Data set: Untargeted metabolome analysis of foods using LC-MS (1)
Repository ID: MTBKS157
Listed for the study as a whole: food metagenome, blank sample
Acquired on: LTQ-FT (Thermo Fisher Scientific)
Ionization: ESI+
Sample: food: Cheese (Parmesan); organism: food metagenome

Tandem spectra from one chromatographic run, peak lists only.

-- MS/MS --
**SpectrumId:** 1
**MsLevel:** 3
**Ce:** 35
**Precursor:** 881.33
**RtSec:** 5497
# m/z,rel. int.
274.6612,999
338.2132,528
689.1107,988

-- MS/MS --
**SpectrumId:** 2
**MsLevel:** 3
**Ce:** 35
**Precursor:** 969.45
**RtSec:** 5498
# m/z,rel. int.
615.1379,975
736.6447,999

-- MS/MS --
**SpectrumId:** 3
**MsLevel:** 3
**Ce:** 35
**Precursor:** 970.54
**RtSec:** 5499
# m/z,rel. int.
449.1773,999
558.9144,580
661.4020,554
881.4535,598
924.6111,301
939.3394,357

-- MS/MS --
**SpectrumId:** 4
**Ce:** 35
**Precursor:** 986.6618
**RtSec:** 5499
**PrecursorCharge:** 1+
# m/z,rel. int.
291.2385,111
334.8911,64
353.2131,39
398.3600,31
411.1214,42
485.3049,31
599.3560,55
617.2306,39
661.1870,32
749.2076,38
773.9067,32
837.3075,35
844.7793,62
882.3625,30
902.5985,49
925.6185,92
969.3694,630
970.4858,999

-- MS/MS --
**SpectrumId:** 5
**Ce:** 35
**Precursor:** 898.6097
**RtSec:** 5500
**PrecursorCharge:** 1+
# m/z,rel. int.
261.1902,53
291.2597,148
335.0771,51
361.0155,32
396.8099,38
422.9276,34
485.2100,69
749.4022,47
881.3843,999

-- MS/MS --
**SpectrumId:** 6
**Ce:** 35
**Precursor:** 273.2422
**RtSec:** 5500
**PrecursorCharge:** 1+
# m/z,rel. int.
132.0875,64
181.0570,65
211.2141,139
228.0672,135
238.8675,121
246.0767,60
256.0738,999
257.1492,397

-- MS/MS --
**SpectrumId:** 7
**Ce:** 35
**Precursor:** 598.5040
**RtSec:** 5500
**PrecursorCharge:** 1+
# m/z,rel. int.
299.3001,870
327.3242,295
353.2601,200
355.3624,380
381.3448,226
383.6965,135
409.3729,487
411.3596,189
437.4429,863
465.4943,999
487.9496,178
527.6463,52
539.3919,64
554.5198,75
562.3334,88
567.3640,49
579.5579,38
580.3949,296
581.4093,386

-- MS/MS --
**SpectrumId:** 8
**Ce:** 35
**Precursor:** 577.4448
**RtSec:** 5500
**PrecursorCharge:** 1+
# m/z,rel. int.
302.3369,30
321.2459,170
327.1296,172
349.3826,228
353.9644,40
377.3129,126
397.6557,35
405.3458,248
411.3123,223
433.4831,118
439.3796,566
447.4657,47
461.4816,999
478.6873,54
519.9033,34
553.4294,55
558.9803,153
559.5888,200
560.2158,38

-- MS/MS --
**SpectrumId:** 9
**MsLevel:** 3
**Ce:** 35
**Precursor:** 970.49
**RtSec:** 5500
# m/z,rel. int.
295.8113,287
319.1722,269
335.1145,209
397.1083,365
425.8029,999
483.1392,193
485.3436,189
528.9456,279
535.2372,267
705.4935,232
821.4689,169
924.8663,345

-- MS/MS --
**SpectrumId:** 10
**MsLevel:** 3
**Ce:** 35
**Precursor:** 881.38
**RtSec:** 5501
# m/z,rel. int.
265.2863,90
311.2306,51
335.0316,99
481.0264,999
629.3692,239

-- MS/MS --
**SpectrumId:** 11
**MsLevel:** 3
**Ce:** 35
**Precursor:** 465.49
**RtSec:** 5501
# m/z,rel. int.
191.2173,999

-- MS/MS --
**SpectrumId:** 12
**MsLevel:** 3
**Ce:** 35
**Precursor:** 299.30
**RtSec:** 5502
# m/z,rel. int.
95.8001,75
99.0694,152
126.8900,999
